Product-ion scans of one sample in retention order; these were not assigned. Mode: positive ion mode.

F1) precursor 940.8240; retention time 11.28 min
106.944/7%
149.100/7%
158.964/14%
166.128/9%
226.952/100%
294.943/12%
312.911/9%
362.920/14%
364.920/8%
369.156/8%
430.911/14%
432.047/8%
432.920/9%
446.882/9%
466.207/6%
469.975/7%
498.911/8%
530.839/7%
559.860/6%
566.879/11%
567.892/8%
584.513/7%
634.867/8%
635.875/7%
667.827/8%
669.855/6%
702.835/8%
702.951/8%
735.806/7%
741.910/6%
754.452/9%
764.814/9%
770.832/7%
802.455/7%
876.038/6%
938.612/7%

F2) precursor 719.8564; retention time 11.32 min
90.975/12%
135.001/12%
168.110/12%
174.950/15%
226.950/100%
242.926/46%
243.937/21%
244.938/12%
265.959/20%
294.934/21%
311.013/22%
311.924/19%
312.961/16%
321.978/14%
335.188/11%
336.931/16%
363.925/15%
378.921/11%
379.913/21%
380.954/12%
392.238/12%
396.863/12%
404.920/13%
405.198/28%
430.915/22%
447.915/13%
455.213/13%
464.911/12%
469.913/13%
472.918/12%
530.847/13%
540.878/18%
610.913/13%
634.852/15%
702.878/13%
717.577/11%

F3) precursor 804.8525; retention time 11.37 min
158.962/29%
226.953/100%
227.952/10%
228.962/14%
242.934/11%
270.987/10%
294.944/20%
362.929/53%
378.894/16%
381.284/10%
401.938/12%
417.304/11%
430.910/53%
431.927/14%
447.909/22%
448.390/15%
462.865/11%
469.932/10%
498.900/25%
500.898/13%
532.878/10%
558.967/15%
566.970/11%
567.903/15%
583.024/10%
601.149/14%
624.833/13%
632.212/13%
634.866/16%
668.826/12%
702.856/16%
704.837/13%
741.857/13%
770.840/17%
771.848/12%
774.920/17%

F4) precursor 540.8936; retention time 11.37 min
129.982/14%
132.989/23%
158.966/13%
159.974/15%
176.981/14%
200.952/100%
201.959/15%
226.951/46%
227.948/13%
255.980/12%
264.125/12%
265.963/38%
266.969/13%
268.943/22%
269.028/12%
273.068/21%
294.948/15%
310.925/13%
327.148/14%
329.058/20%
330.848/13%
333.336/11%
336.933/58%
337.008/11%
362.926/15%
379.914/11%
401.926/15%
404.914/21%
446.905/11%
472.922/12%
473.199/13%
477.060/13%
498.904/13%
526.849/17%
538.308/15%
538.590/13%

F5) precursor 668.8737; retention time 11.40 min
125.140/7%
140.957/12%
158.965/30%
159.967/9%
160.970/8%
201.951/7%
226.951/100%
265.969/10%
268.937/8%
284.260/8%
294.934/7%
320.951/8%
362.925/37%
362.964/8%
363.933/6%
364.928/21%
365.956/7%
371.892/8%
395.272/7%
401.939/9%
404.923/8%
405.149/7%
430.917/55%
431.907/12%
437.190/7%
462.876/7%
498.901/29%
499.920/7%
500.907/8%
521.323/8%
566.890/28%
584.900/9%
628.261/6%
634.867/14%
666.564/6%
667.022/6%

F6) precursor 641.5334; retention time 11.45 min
106.953/9%
132.990/9%
134.998/6%
151.033/5%
158.964/19%
200.954/8%
216.922/9%
218.923/6%
226.952/35%
227.957/9%
228.180/6%
228.225/6%
242.922/8%
265.953/8%
273.111/6%
284.274/9%
301.214/8%
306.924/5%
333.132/7%
336.922/9%
352.898/6%
354.889/6%
357.914/6%
372.191/6%
379.916/8%
434.902/5%
436.073/6%
436.260/6%
437.181/7%
461.194/6%
562.067/8%
569.319/5%
584.370/8%
639.365/9%
639.520/11%
641.533/100%

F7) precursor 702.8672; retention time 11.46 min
158.964/13%
226.950/100%
294.935/7%
362.926/27%
430.915/8%

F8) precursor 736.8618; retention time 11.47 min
151.133/11%
152.109/8%
158.967/7%
200.954/9%
226.906/7%
226.951/100%
229.766/8%
265.965/7%
294.931/9%
313.207/8%
362.442/8%
362.926/51%
379.897/8%
379.952/11%
382.294/7%
430.915/25%
431.927/11%
446.882/9%
448.882/7%
449.912/7%
461.886/9%
463.879/9%
464.866/9%
498.898/29%
521.418/8%
532.891/11%
566.879/8%
566.889/9%
568.981/8%
570.843/8%
598.054/11%
634.883/18%
702.854/17%
704.884/8%
724.767/9%
733.564/10%

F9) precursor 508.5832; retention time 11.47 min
129.985/6%
158.962/12%
174.956/6%
179.068/5%
200.954/6%
216.919/4%
226.954/6%
236.987/5%
242.919/7%
243.936/3%
256.317/6%
270.322/3%
282.280/8%
302.204/5%
320.258/5%
327.223/5%
371.174/5%
389.170/5%
395.053/5%
395.793/6%
446.264/5%
461.219/4%
463.179/4%
475.331/5%
502.970/4%
504.806/3%
505.410/5%
505.822/7%
506.269/6%
506.319/2%
508.580/100%

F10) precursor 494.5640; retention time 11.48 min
137.062/8%
158.024/7%
158.962/17%
159.971/8%
200.945/5%
216.927/10%
217.127/10%
217.928/10%
218.922/10%
226.953/8%
240.230/11%
242.276/8%
261.154/5%
270.270/7%
284.260/8%
292.928/6%
336.928/7%
337.154/10%
358.143/7%
362.199/10%
408.806/5%
428.352/6%
430.274/3%
453.367/6%
455.323/6%
490.983/4%
492.143/5%
492.302/12%
492.576/10%
492.876/4%
494.564/100%

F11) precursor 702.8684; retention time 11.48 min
158.964/14%
226.950/100%
227.953/5%
294.936/11%
362.925/23%
430.910/16%
431.917/6%
432.906/4%

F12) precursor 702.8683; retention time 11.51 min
158.964/15%
226.952/100%
294.940/6%
362.928/29%
430.914/13%

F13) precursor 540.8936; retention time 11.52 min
106.949/11%
129.987/17%
131.991/9%
132.962/12%
135.003/20%
158.967/42%
174.931/13%
197.970/12%
198.962/13%
200.951/100%
226.949/27%
240.900/10%
242.916/12%
242.947/15%
265.963/27%
266.976/16%
270.984/16%
271.172/10%
285.188/12%
293.181/12%
296.969/9%
310.933/11%
331.127/9%
358.069/12%
362.921/12%
366.162/10%
378.899/9%
388.884/12%
398.877/9%
399.800/9%
407.051/17%
429.347/14%
497.293/13%
500.346/8%
539.265/11%
539.325/12%

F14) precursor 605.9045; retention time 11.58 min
106.948/14%
129.989/16%
132.984/10%
158.023/11%
158.963/32%
173.081/12%
197.086/10%
197.971/26%
200.950/100%
201.893/10%
226.947/67%
228.947/11%
237.108/11%
242.928/12%
243.938/11%
255.046/13%
257.119/14%
265.078/15%
265.961/49%
268.097/14%
269.075/12%
270.982/10%
285.177/12%
322.190/12%
329.233/10%
333.195/12%
336.920/25%
351.155/15%
362.917/10%
378.922/11%
401.038/14%
404.909/13%
534.805/11%
543.451/13%
603.347/13%
603.542/17%

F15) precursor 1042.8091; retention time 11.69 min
158.965/29%
159.964/14%
216.916/15%
226.793/16%
226.952/100%
227.960/13%
294.939/32%
309.986/24%
325.013/14%
362.927/34%
363.930/17%
381.183/13%
415.947/12%
422.880/12%
430.917/92%
432.925/21%
498.905/36%
499.397/13%
509.234/17%
515.889/16%
522.601/14%
556.856/17%
566.886/61%
567.920/26%
608.885/17%
634.877/93%
635.862/22%
643.642/12%
702.859/23%
703.872/16%
769.036/14%
770.857/49%
771.849/15%
772.920/17%
906.792/19%
980.819/14%

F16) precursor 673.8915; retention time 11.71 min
135.001/19%
158.967/28%
197.977/29%
200.952/82%
216.910/19%
226.950/63%
242.922/14%
243.943/16%
265.963/100%
268.937/14%
278.143/19%
294.933/14%
310.929/18%
325.053/15%
333.946/18%
336.926/60%
337.173/18%
352.905/15%
362.924/17%
393.295/17%
395.710/16%
404.924/20%
413.135/18%
420.208/17%
430.919/17%
439.187/21%
443.921/16%
449.250/15%
466.224/14%
480.409/15%
498.913/19%
510.843/16%
549.363/16%
651.853/17%
670.526/16%
671.350/14%

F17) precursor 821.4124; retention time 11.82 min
158.961/17%
200.954/9%
226.953/50%
227.954/10%
265.965/30%
333.964/14%
336.933/10%
362.915/14%
366.888/10%
394.884/11%
404.903/10%
430.901/9%
430.931/17%
431.923/11%
437.870/11%
442.856/11%
447.906/15%
469.931/9%
522.596/10%
523.583/10%
540.887/13%
567.965/10%
570.876/10%
608.902/10%
634.872/11%
673.892/16%
685.432/94%
686.432/100%
687.444/45%
692.825/9%
726.461/10%
731.830/9%
733.661/14%
738.991/10%
807.169/12%
817.760/11%

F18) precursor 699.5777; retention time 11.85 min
158.964/15%
226.951/100%
227.951/6%
294.938/15%
362.924/54%
363.924/5%
430.912/17%
488.865/5%
699.569/42%

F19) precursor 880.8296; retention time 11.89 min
90.979/19%
200.954/17%
217.102/46%
226.950/100%
242.929/15%
310.898/14%
362.923/17%
362.934/15%
404.949/16%
430.911/36%
465.225/25%
469.910/16%
470.934/21%
472.910/22%
498.923/15%
515.889/19%
537.916/30%
540.892/41%
566.909/28%
583.870/15%
605.894/47%
606.901/16%
608.869/28%
650.894/18%
673.878/32%
674.900/15%
676.876/19%
678.896/16%
704.526/17%
741.881/19%
742.886/15%
744.853/44%
768.623/18%
774.904/17%
812.865/18%
878.826/15%

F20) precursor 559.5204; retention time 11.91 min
109.039/3%
129.986/7%
134.998/4%
158.965/13%
200.962/9%
216.929/9%
217.013/5%
218.919/5%
223.064/5%
226.951/26%
227.954/6%
242.924/3%
260.274/5%
265.962/5%
269.207/6%
286.118/6%
295.050/4%
298.936/5%
304.158/6%
328.902/6%
362.920/6%
366.895/5%
388.871/4%
417.722/5%
457.354/3%
518.422/4%
525.848/6%
557.381/6%
557.536/5%
559.514/100%

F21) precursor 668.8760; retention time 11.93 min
158.965/13%
226.952/83%
227.948/8%
228.953/8%
265.797/10%
265.959/10%
294.936/24%
302.980/10%
326.888/12%
362.927/100%
363.935/12%
366.142/8%
366.439/12%
371.217/9%
394.882/10%
430.916/48%
431.820/14%
431.923/18%
432.917/9%
465.195/10%
465.229/10%
466.204/8%
472.897/9%
498.909/31%
502.891/8%
546.829/11%
561.332/8%
566.891/27%
568.896/10%
574.378/9%
597.364/8%
634.874/11%
642.836/9%
657.587/11%
665.070/10%
665.465/9%

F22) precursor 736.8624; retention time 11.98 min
158.966/29%
226.953/100%
227.943/9%
228.950/9%
242.932/11%
258.897/12%
265.954/24%
294.943/13%
362.935/41%
363.944/10%
364.938/8%
401.937/10%
425.141/11%
430.806/9%
430.919/94%
431.912/15%
432.913/8%
434.888/8%
464.910/10%
465.242/11%
469.931/8%
481.381/9%
498.912/21%
520.372/9%
522.599/8%
559.521/8%
564.948/11%
566.896/42%
568.909/12%
601.484/10%
634.876/23%
636.959/8%
647.864/8%
702.822/9%
702.878/16%
725.260/8%

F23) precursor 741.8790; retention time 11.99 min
129.993/16%
130.962/13%
158.964/55%
200.954/28%
216.915/14%
226.954/100%
265.964/66%
267.970/28%
268.961/15%
313.270/14%
333.954/22%
336.926/41%
362.925/47%
364.953/16%
366.890/15%
402.941/26%
404.916/27%
409.170/14%
426.808/14%
430.914/20%
431.206/16%
432.224/16%
433.239/34%
434.237/14%
436.883/15%
437.183/14%
469.930/14%
488.889/18%
514.881/16%
523.414/15%
640.905/14%
642.859/14%
644.910/16%
710.522/19%
738.500/15%
739.452/22%

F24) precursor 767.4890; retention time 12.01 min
158.965/6%
226.953/100%
227.952/9%
228.951/4%
294.939/10%
362.929/44%
425.131/4%
430.919/40%
431.921/5%
437.202/4%
488.916/5%
498.900/12%
514.883/4%
566.893/10%
634.884/6%
699.593/7%
702.853/4%
702.885/5%
763.063/4%
765.461/5%
767.481/21%

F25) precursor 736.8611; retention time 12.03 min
158.966/17%
226.951/91%
228.955/19%
291.160/14%
293.842/16%
294.933/15%
325.031/14%
362.922/42%
363.929/15%
364.924/16%
366.085/15%
375.254/15%
394.892/18%
419.894/17%
430.916/100%
463.882/15%
465.222/17%
480.985/16%
498.904/48%
499.912/24%
523.614/15%
524.591/15%
566.887/30%
567.009/16%
567.902/16%
601.965/15%
614.845/15%
634.602/14%
634.882/23%
635.875/21%
667.402/16%
667.531/15%
693.839/14%
702.859/39%
703.856/14%
721.916/17%

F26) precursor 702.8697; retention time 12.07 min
90.978/5%
158.965/18%
226.952/100%
227.954/8%
228.953/5%
294.938/20%
362.928/35%
430.913/24%
498.900/4%
699.580/4%

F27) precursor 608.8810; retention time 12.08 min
46.054/21%
106.945/18%
129.982/13%
200.955/31%
216.921/15%
226.950/38%
243.937/17%
265.960/62%
266.000/16%
268.968/18%
269.003/15%
270.977/29%
276.937/20%
294.942/39%
304.156/14%
333.951/14%
335.152/16%
336.928/87%
337.985/12%
341.084/14%
379.914/12%
401.938/27%
402.938/14%
404.917/100%
430.918/26%
441.941/13%
444.959/17%
447.905/16%
498.874/14%
498.910/16%
515.873/18%
540.896/13%
556.839/16%
558.851/14%
607.270/13%
607.324/14%

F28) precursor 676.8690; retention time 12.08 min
200.953/27%
226.951/100%
242.934/11%
244.936/11%
265.965/16%
266.977/10%
270.985/13%
294.942/12%
321.176/11%
336.929/41%
337.923/10%
338.956/12%
345.272/11%
362.926/22%
379.919/14%
394.288/12%
401.938/10%
402.953/15%
404.917/47%
405.921/15%
407.959/9%
408.184/10%
430.920/23%
446.900/11%
447.885/10%
469.934/9%
471.933/12%
472.901/25%
498.889/24%
504.490/9%
511.911/9%
540.209/11%
542.937/12%
608.536/12%
651.885/9%
674.574/13%

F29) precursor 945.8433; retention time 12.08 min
158.965/14%
200.949/11%
226.953/100%
228.956/11%
242.917/15%
245.042/17%
259.130/11%
265.958/22%
294.934/11%
336.924/47%
362.925/11%
365.937/14%
402.941/13%
404.918/20%
430.908/23%
469.934/37%
472.899/16%
498.906/21%
540.884/39%
566.876/14%
595.887/12%
608.869/24%
609.887/14%
626.856/12%
642.156/13%
673.864/13%
676.908/11%
702.848/11%
741.843/12%
811.656/11%
812.825/11%
838.849/12%
907.832/11%
941.667/11%
943.983/14%
945.849/16%

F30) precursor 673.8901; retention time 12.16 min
129.986/9%
134.999/16%
158.963/18%
174.939/9%
197.967/10%
198.954/11%
200.951/100%
209.076/13%
226.949/92%
265.961/66%
268.961/10%
287.137/10%
302.239/8%
304.951/11%
327.051/12%
336.925/17%
346.997/9%
356.049/17%
362.920/17%
366.904/15%
378.914/11%
402.965/12%
404.915/14%
407.138/9%
420.876/12%
430.911/11%
437.175/10%
447.903/10%
465.190/11%
469.919/11%
498.891/11%
505.845/11%
537.735/9%
581.880/9%
606.395/9%
639.116/9%

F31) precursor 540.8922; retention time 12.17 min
92.978/7%
129.987/21%
132.988/14%
134.016/13%
135.002/45%
158.960/17%
174.938/18%
197.978/14%
198.093/8%
198.968/11%
200.092/6%
200.950/100%
202.991/15%
203.136/7%
226.948/54%
228.818/11%
241.037/10%
244.946/16%
245.148/16%
270.972/14%
272.767/20%
277.165/11%
278.147/16%
298.920/13%
319.263/19%
336.921/13%
353.134/13%
362.924/14%
413.269/15%
481.242/11%
494.331/14%
496.356/16%
499.286/11%
538.308/11%
539.352/17%

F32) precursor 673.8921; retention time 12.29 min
90.978/12%
108.946/18%
158.966/17%
200.952/100%
216.945/12%
226.950/80%
227.951/16%
229.175/12%
235.006/14%
242.925/20%
243.958/13%
265.965/43%
268.967/18%
274.177/12%
294.938/12%
331.220/13%
336.925/28%
338.973/16%
362.908/15%
379.917/12%
393.299/12%
401.934/13%
404.911/31%
428.971/13%
437.192/15%
446.882/16%
447.901/12%
472.883/12%
476.434/12%
516.861/13%
522.987/13%
524.868/17%
574.926/17%
661.819/12%
670.484/17%
670.943/27%

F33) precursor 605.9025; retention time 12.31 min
129.992/17%
137.837/21%
158.965/66%
164.942/18%
197.970/26%
200.954/100%
226.956/57%
227.965/15%
230.940/16%
232.919/15%
235.128/26%
237.001/15%
238.111/17%
239.957/19%
242.926/15%
249.157/14%
265.964/47%
266.968/13%
267.964/12%
295.121/16%
296.950/16%
302.985/13%
336.938/14%
339.973/12%
362.928/14%
363.172/12%
367.177/14%
381.298/12%
404.939/18%
437.203/14%
484.061/13%
509.170/15%
536.448/13%
542.869/13%
545.446/22%
603.468/15%

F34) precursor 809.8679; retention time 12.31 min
150.131/36%
158.965/26%
200.950/21%
226.952/100%
227.947/12%
242.927/43%
264.923/12%
265.964/61%
268.958/13%
294.945/25%
333.975/18%
336.931/32%
362.936/44%
396.426/15%
401.942/38%
402.941/13%
403.039/16%
405.916/14%
422.915/24%
430.909/28%
431.914/15%
434.901/16%
472.910/44%
504.841/12%
507.142/12%
514.903/14%
540.924/18%
556.855/12%
572.861/12%
583.888/15%
626.879/12%
634.918/19%
635.012/15%
650.852/19%
767.491/13%
775.479/21%

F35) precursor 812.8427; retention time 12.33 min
135.105/17%
147.092/20%
150.126/45%
151.129/14%
158.962/21%
202.990/16%
226.952/100%
243.946/13%
265.973/21%
294.942/30%
362.918/40%
363.921/15%
371.999/23%
401.932/35%
404.922/25%
407.942/15%
430.919/35%
469.924/52%
472.896/20%
537.909/15%
538.908/18%
540.901/35%
558.868/15%
566.874/16%
572.847/20%
602.716/13%
608.868/23%
610.883/13%
640.949/15%
673.885/16%
676.870/13%
677.895/16%
702.864/21%
716.871/15%
741.878/14%
770.824/17%

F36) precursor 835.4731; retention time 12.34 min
106.944/6%
158.965/12%
172.110/6%
226.952/92%
226.988/5%
227.948/5%
242.921/6%
268.970/8%
275.210/5%
294.940/16%
295.937/5%
336.913/6%
354.885/6%
355.902/5%
362.926/80%
430.914/100%
431.924/7%
437.200/6%
447.914/5%
472.909/6%
473.905/5%
488.864/7%
498.903/35%
566.893/10%
585.886/5%
602.882/5%
625.844/5%
634.872/6%
637.890/6%
692.851/6%
702.871/17%
749.504/6%
767.477/19%
767.597/5%
768.484/14%
769.485/6%

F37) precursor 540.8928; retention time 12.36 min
106.956/12%
107.967/11%
129.986/49%
131.002/17%
158.963/16%
174.945/17%
183.095/19%
197.970/14%
200.951/100%
200.980/15%
201.955/17%
226.954/42%
227.124/11%
230.961/12%
243.942/12%
244.968/12%
265.963/10%
266.246/5%
267.970/12%
270.975/17%
273.171/16%
277.172/15%
311.920/11%
320.869/13%
338.351/17%
430.936/14%
435.297/6%
445.681/8%
538.331/11%
539.297/11%
539.334/17%

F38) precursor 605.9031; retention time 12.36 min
129.989/28%
158.962/9%
172.108/12%
200.951/100%
226.951/35%
227.961/14%
230.115/10%
235.138/12%
242.926/11%
264.935/12%
265.959/51%
266.984/7%
267.963/12%
268.971/10%
311.924/9%
336.922/10%
337.927/12%
351.203/10%
362.030/10%
362.928/8%
363.167/11%
370.972/9%
379.922/12%
403.177/8%
422.108/11%
430.922/19%
466.845/11%
468.231/10%
509.136/10%
515.329/10%
521.578/12%
538.438/7%
545.475/7%
600.885/9%
603.352/6%
603.415/13%

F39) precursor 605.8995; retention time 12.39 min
129.986/41%
158.966/32%
170.962/13%
172.109/15%
197.979/14%
200.952/100%
201.956/10%
225.078/10%
226.955/100%
230.055/11%
230.926/13%
239.952/17%
242.927/9%
244.931/10%
249.145/17%
265.960/83%
266.267/11%
266.965/24%
268.953/14%
270.977/14%
293.132/11%
296.988/11%
299.015/16%
301.218/9%
327.244/9%
330.992/15%
332.159/11%
336.922/16%
338.928/12%
362.926/10%
380.203/10%
404.903/10%
408.379/11%
446.894/12%
447.925/10%
604.372/11%

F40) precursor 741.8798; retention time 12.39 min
129.986/13%
135.000/12%
158.962/31%
200.953/50%
221.116/15%
226.950/100%
227.959/11%
265.966/43%
266.959/12%
267.095/13%
268.930/28%
268.962/11%
301.902/11%
313.263/12%
333.942/13%
336.924/26%
362.927/22%
378.912/12%
381.285/12%
401.934/19%
404.916/27%
410.928/12%
420.884/11%
430.955/15%
431.219/11%
433.229/83%
437.884/14%
472.897/12%
542.924/12%
566.907/11%
605.899/11%
638.878/13%
684.645/11%
710.070/13%
739.661/13%
739.742/12%

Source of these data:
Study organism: Scleractinia
Acquired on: maXis
Preparation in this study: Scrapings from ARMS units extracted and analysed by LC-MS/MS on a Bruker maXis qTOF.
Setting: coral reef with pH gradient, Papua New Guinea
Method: maXis qTOF LC-MS
Material: ARMS unit scrapings
Project: Papua New Guinea pH gradient ARMS
Accession: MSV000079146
